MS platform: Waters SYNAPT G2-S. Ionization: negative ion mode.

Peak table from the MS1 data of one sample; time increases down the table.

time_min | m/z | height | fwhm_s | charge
7.29 | 556.249 | 8.3e2 | 4 | -
7.29 | 838.224 | 7.6e2 | 6 | -
7.29 | 583.265 | 7.0e2 | 4 | -
7.29 | 729.346 | 6.9e2 | 8 | -
7.29 | 520.272 | 5.9e2 | 10 | -
7.29 | 764.221 | 5.0e2 | 4 | -
7.31 | 569.331 | 2.2e3 | 5 | -
7.31 | 375.184 | 2.0e3 | 5 | -
7.31 | 459.165 | 1.3e3 | 5 | -
7.31 | 415.269 | 6.4e2 | 8 | -
7.31 | 489.233 | 5.9e2 | 10 | -
7.32 | 237.111 | 4.6e3 | 5 | -
7.32 | 717.344 | 4.5e3 | 6 | 1
7.32 | 313.119 | 4.2e3 | 5 | -
7.32 | 471.241 | 3.4e3 | 5 | 1
7.32 | 510.287 | 1.9e3 | 9 | 1
7.32 | 853.317 | 8.6e2 | 6 | -
7.32 | 397.166 | 8.1e2 | 9 | -
7.32 | 501.252 | 5.1e2 | 6 | -
7.32 | 786.337 | 4.9e2 | 5 | -
7.35 | 691.346 | 4.3e3 | 9 | 1
7.35 | 309.081 | 2.0e3 | 7 | -
7.35 | 351.217 | 1.4e3 | 10 | -
7.35 | 327.217 | 1.0e3 | 7 | -
7.35 | 525.279 | 7.5e2 | 10 | -
7.35 | 395.204 | 6.8e2 | 5 | -
7.35 | 419.206 | 6.0e2 | 7 | -
7.35 | 397.170 | 5.0e2 | 16 | -
7.37 | 288.619 | 4.8e3 | 9 | 2
7.37 | 478.316 | 3.4e3 | 7 | 1
7.37 | 248.960 | 2.3e3 | 34 | -
7.37 | 367.210 | 2.2e3 | 5 | -
7.37 | 473.328 | 1.7e3 | 5 | -
7.37 | 279.124 | 1.5e3 | 7 | -
7.39 | 180.973 | 1.2e3 | 34 | -
7.40 | 735.372 | 4.1e3 | 9 | 1
7.40 | 446.132 | 2.5e3 | 3 | -
7.40 | 568.270 | 2.2e3 | 4 | -
7.40 | 555.293 | 1.6e3 | 6 | -
7.40 | 429.212 | 1.5e3 | 4 | -
7.40 | 487.342 | 1.2e3 | 3 | -
7.40 | 466.229 | 1.1e3 | 5 | 1
7.40 | 735.261 | 1.0e3 | 10 | -
7.40 | 731.358 | 7.9e2 | 14 | -
7.40 | 783.316 | 5.7e2 | 14 | -
7.40 | 194.905 | 5.6e2 | 44 | -
7.40 | 540.304 | 5.6e2 | 10 | -
7.42 | 487.305 | 4.4e3 | 5 | 1
7.42 | 571.324 | 3.3e3 | 5 | -
7.42 | 464.182 | 2.9e3 | 4 | 1
7.42 | 353.233 | 2.3e3 | 5 | -
7.42 | 667.272 | 2.1e3 | 8 | 1
7.42 | 633.363 | 9.5e2 | 4 | -
7.42 | 449.149 | 8.8e2 | 4 | -
7.42 | 311.621 | 8.5e2 | 10 | 2
7.42 | 476.246 | 8.3e2 | 8 | 1
7.42 | 195.101 | 8.3e2 | 3 | -
7.42 | 803.245 | 8.2e2 | 5 | -
7.42 | 622.300 | 6.6e2 | 5 | -
7.42 | 522.288 | 5.7e2 | 8 | -
7.42 | 729.310 | 5.0e2 | 5 | -
7.44 | 369.228 | 4.7e3 | 8 | 1
7.44 | 344.154 | 4.5e3 | 4 | -
7.44 | 543.255 | 2.8e3 | 4 | 1
7.44 | 437.215 | 2.7e3 | 6 | 1
7.44 | 462.286 | 2.2e3 | 4 | -
7.44 | 661.321 | 1.6e3 | 8 | 1
7.44 | 611.242 | 1.5e3 | 3 | -
7.44 | 489.320 | 1.5e3 | 4 | -
7.44 | 421.260 | 1.3e3 | 5 | -
7.44 | 169.087 | 8.6e2 | 6 | -
7.44 | 679.231 | 7.4e2 | 7 | -
7.44 | 551.320 | 7.3e2 | 5 | -
7.44 | 377.197 | 5.4e2 | 14 | -
7.46 | 779.398 | 3.4e3 | 8 | 1
7.46 | 521.322 | 3.0e3 | 3 | -
7.46 | 469.280 | 2.5e3 | 5 | -
7.46 | 353.114 | 2.3e3 | 5 | -
7.46 | 417.189 | 1.1e3 | 5 | -
7.46 | 78.959 | 1.1e3 | 5 | -
7.46 | 469.225 | 1.0e3 | 7 | -
7.46 | 559.249 | 9.2e2 | 5 | -
7.46 | 195.103 | 8.9e2 | 7 | -
7.46 | 443.082 | 8.7e2 | 5 | -
7.46 | 349.202 | 8.1e2 | 6 | -
7.46 | 511.071 | 7.2e2 | 4 | -
7.46 | 310.165 | 6.8e2 | 4 | -
7.46 | 589.314 | 6.3e2 | 9 | -
7.47 | 539.322 | 4.3e3 | 4 | 1
7.47 | 823.424 | 3.0e3 | 8 | 1
7.47 | 569.309 | 2.2e3 | 6 | 1
7.47 | 269.136 | 1.6e3 | 9 | -
7.47 | 647.378 | 1.3e3 | 5 | 1
7.47 | 489.240 | 7.9e2 | 6 | -
7.47 | 607.310 | 7.4e2 | 3 | -
7.47 | 281.612 | 5.4e2 | 8 | -
7.49 | 729.345 | 4.8e3 | 5 | 1
7.49 | 485.326 | 3.1e3 | 5 | -
7.49 | 335.101 | 2.9e3 | 5 | 1
7.49 | 567.315 | 2.7e3 | 7 | -
7.49 | 403.088 | 9.8e2 | 5 | -
7.49 | 525.252 | 6.9e2 | 6 | -
7.49 | 485.225 | 5.9e2 | 6 | -
7.49 | 808.509 | 4.9e2 | 17 | -
7.51 | 752.197 | 2.3e3 | 9 | 1
7.51 | 545.314 | 2.3e3 | 5 | -
7.51 | 277.109 | 1.0e3 | 6 | -
7.51 | 455.279 | 8.9e2 | 6 | -
7.51 | 624.319 | 8.2e2 | 7 | -
7.51 | 469.201 | 5.4e2 | 5 | -
7.54 | 684.209 | 4.0e3 | 9 | 1
7.54 | 867.451 | 3.0e3 | 8 | 1
7.54 | 689.312 | 2.1e3 | 4 | -
7.54 | 471.238 | 1.5e3 | 5 | -
7.54 | 820.184 | 1.4e3 | 9 | 1
7.54 | 555.346 | 1.4e3 | 6 | -
7.54 | 512.269 | 8.1e2 | 17 | -
7.54 | 546.249 | 7.7e2 | 9 | -
7.54 | 516.291 | 7.0e2 | 22 | -
7.54 | 308.150 | 6.3e2 | 5 | -
7.54 | 633.325 | 6.2e2 | 8 | -
7.54 | 623.337 | 5.5e2 | 7 | -
7.55 | 517.316 | 2.1e3 | 6 | -
7.55 | 393.228 | 2.1e3 | 7 | 1
7.55 | 464.181 | 2.0e3 | 5 | -
7.55 | 503.300 | 1.7e3 | 6 | 1
7.55 | 459.165 | 1.2e3 | 7 | -
7.55 | 632.195 | 7.2e2 | 9 | -
7.55 | 461.217 | 6.4e2 | 12 | -
7.55 | 154.947 | 5.4e2 | 44 | -
7.55 | 888.169 | 5.1e2 | 12 | -
7.57 | 149.061 | 3.1e3 | 3 | -
7.57 | 675.336 | 2.1e3 | 4 | 1
7.57 | 499.302 | 1.9e3 | 8 | -
7.57 | 293.086 | 1.3e3 | 7 | -
7.57 | 677.350 | 9.6e2 | 6 | -
7.57 | 381.192 | 5.6e2 | 15 | -
7.57 | 347.193 | 4.9e2 | 8 | -
7.59 | 911.477 | 2.6e3 | 8 | 1
7.59 | 636.318 | 1.4e3 | 4 | -
7.59 | 619.350 | 1.3e3 | 4 | -
7.59 | 583.285 | 7.7e2 | 8 | -
7.59 | 717.338 | 6.8e2 | 4 | -
7.59 | 233.116 | 6.7e2 | 4 | -
7.59 | 345.170 | 4.9e2 | 10 | -
7.59 | 363.181 | 4.9e2 | 18 | -
7.60 | 267.114 | 2.4e3 | 4 | -
7.60 | 955.501 | 2.0e3 | 7 | 1
7.60 | 465.208 | 1.8e3 | 4 | -
7.60 | 494.294 | 1.0e3 | 4 | 1
7.60 | 623.282 | 8.2e2 | 4 | -
7.60 | 301.202 | 7.9e2 | 4 | -
7.62 | 489.320 | 3.1e3 | 6 | 1
7.62 | 999.530 | 1.5e3 | 7 | 1
7.62 | 586.302 | 9.4e2 | 5 | -
7.62 | 465.144 | 5.2e2 | 4 | -
7.64 | 557.309 | 7.2e2 | 5 | -
7.64 | 393.143 | 5.0e2 | 10 | -
7.66 | 403.248 | 4.0e3 | 6 | 1
7.66 | 493.224 | 3.5e3 | 4 | 1
7.66 | 492.256 | 2.6e3 | 6 | -
7.66 | 512.226 | 2.4e3 | 3 | -
7.66 | 448.306 | 2.2e3 | 5 | -
7.66 | 524.303 | 2.0e3 | 5 | 1
7.66 | 490.244 | 1.7e3 | 4 | -
7.66 | 833.515 | 1.5e3 | 4 | -
7.66 | 325.157 | 1.5e3 | 7 | -
7.66 | 522.261 | 8.4e2 | 6 | -
7.67 | 1077.611 | 3.7e3 | 5 | -
7.67 | 503.267 | 3.3e3 | 5 | 1
7.67 | 537.237 | 3.2e3 | 9 | 1
7.67 | 527.268 | 3.0e3 | 7 | 1
7.67 | 974.526 | 2.7e3 | 8 | -
7.67 | 543.299 | 2.6e3 | 9 | -
7.67 | 612.245 | 2.6e3 | 10 | 1
7.67 | 491.240 | 1.5e3 | 5 | -
7.67 | 1043.559 | 1.4e3 | 7 | 1
7.67 | 600.276 | 1.4e3 | 3 | -
7.67 | 537.307 | 1.3e3 | 8 | -
7.67 | 549.251 | 1.1e3 | 5 | -
7.67 | 799.495 | 1.0e3 | 7 | -
7.67 | 511.272 | 9.7e2 | 8 | -
7.67 | 523.269 | 9.1e2 | 9 | -
7.67 | 1087.580 | 8.3e2 | 7 | -
7.67 | 606.228 | 6.9e2 | 8 | -
7.67 | 1046.493 | 6.0e2 | 6 | -
7.69 | 975.582 | 4.8e3 | 5 | 1
7.69 | 471.311 | 4.8e3 | 5 | 1
7.69 | 689.422 | 3.8e3 | 5 | -
7.69 | 503.338 | 1.8e3 | 5 | -
7.69 | 617.333 | 1.3e3 | 5 | 1
7.69 | 481.316 | 8.0e2 | 15 | -
7.69 | 499.270 | 6.5e2 | 21 | -
7.69 | 1109.495 | 6.3e2 | 7 | 1
7.69 | 376.087 | 5.1e2 | 11 | -
7.72 | 269.139 | 4.9e3 | 8 | -
7.72 | 337.127 | 3.9e3 | 4 | -
7.72 | 72.993 | 1.7e3 | 5 | -
7.72 | 603.273 | 6.0e2 | 6 | -
7.72 | 805.584 | 5.1e2 | 10 | -
